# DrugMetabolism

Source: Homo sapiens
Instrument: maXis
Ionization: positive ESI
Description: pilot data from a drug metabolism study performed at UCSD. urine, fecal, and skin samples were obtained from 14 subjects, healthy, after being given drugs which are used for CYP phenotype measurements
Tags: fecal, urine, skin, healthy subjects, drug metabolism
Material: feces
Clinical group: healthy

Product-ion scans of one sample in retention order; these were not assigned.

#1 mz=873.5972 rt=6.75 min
190.1099:5 191.1017:6 215.1392:6 365.1291:5 516.2547:4 533.2557:11 534.2629:5 592.2684:33 593.2764:56 594.2815:24 636.0869:5 794.5451:4 795.5615:6 846.9992:6 871.1259:6 871.2089:6 871.5718:100 873.6010:97

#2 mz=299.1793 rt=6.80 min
129.9795:8 141.9936:8 167.1449:10 239.1533:5 251.8980:11 253.1781:10 254.0226:6 255.1495:7 258.9361:7 278.9092:8 283.1726:9 299.1830:100

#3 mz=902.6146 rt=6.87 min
81.0252:17 203.0902:20 215.1423:15 217.1063:24 226.0400:15 253.1892:15 271.1304:20 456.3168:22 463.1176:14 621.4245:20 677.4280:23 738.5064:26 817.0413:15 881.0143:15 892.6270:14 900.1282:23 900.6197:49 902.6278:100

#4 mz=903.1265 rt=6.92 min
157.1142:4 236.1873:8 258.0392:4 388.9758:4 447.2948:9 485.0258:4 565.2518:4 621.4209:12 644.1093:4 667.4989:6 804.9575:4 849.6805:9 899.6348:9 899.9404:5 900.1503:14 900.6513:5 901.1364:21 903.1252:100

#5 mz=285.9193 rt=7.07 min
210.8832:9 215.8837:11 220.8698:18 230.8790:10 233.8952:29 235.8956:25 238.8761:9 243.8794:15 245.8831:11 253.9074:10 256.8923:15 261.8929:100 262.8981:24 263.8904:16 265.8916:8 279.9066:57 280.9030:13 281.9019:18

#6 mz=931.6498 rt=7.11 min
87.0404:7 157.1174:7 213.0371:8 337.1220:7 359.0836:10 621.0383:8 723.9909:8 738.4928:10 761.0267:9 856.6311:9 870.0466:9 912.0217:10 928.4916:7 929.0210:8 929.1805:18 929.6898:14 930.0817:10 931.6452:100

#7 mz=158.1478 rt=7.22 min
115.0538:6 115.9315:8 115.9593:27 116.9731:5 133.9678:15 134.9756:5 144.0089:5 148.9568:7 151.9839:4 158.1510:100

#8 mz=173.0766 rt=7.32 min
133.9248:9 143.9704:10 151.9216:5 169.9466:10 173.0768:100

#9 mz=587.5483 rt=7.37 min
117.9458:19 169.0845:27 175.0893:24 178.0763:19 185.0337:33 213.0137:23 225.0370:18 232.1259:18 284.0568:23 287.9395:26 301.0300:19 395.0180:31 434.0360:19 448.2007:23 518.9783:29 558.0161:51 564.0484:19 586.0445:100

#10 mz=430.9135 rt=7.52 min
90.9712:39 151.0271:4 158.9574:24 176.9742:5 226.9500:100 300.9669:5 327.0385:5 357.9048:5 362.9232:5 407.3389:4 428.1337:4 428.2776:6 429.2370:4
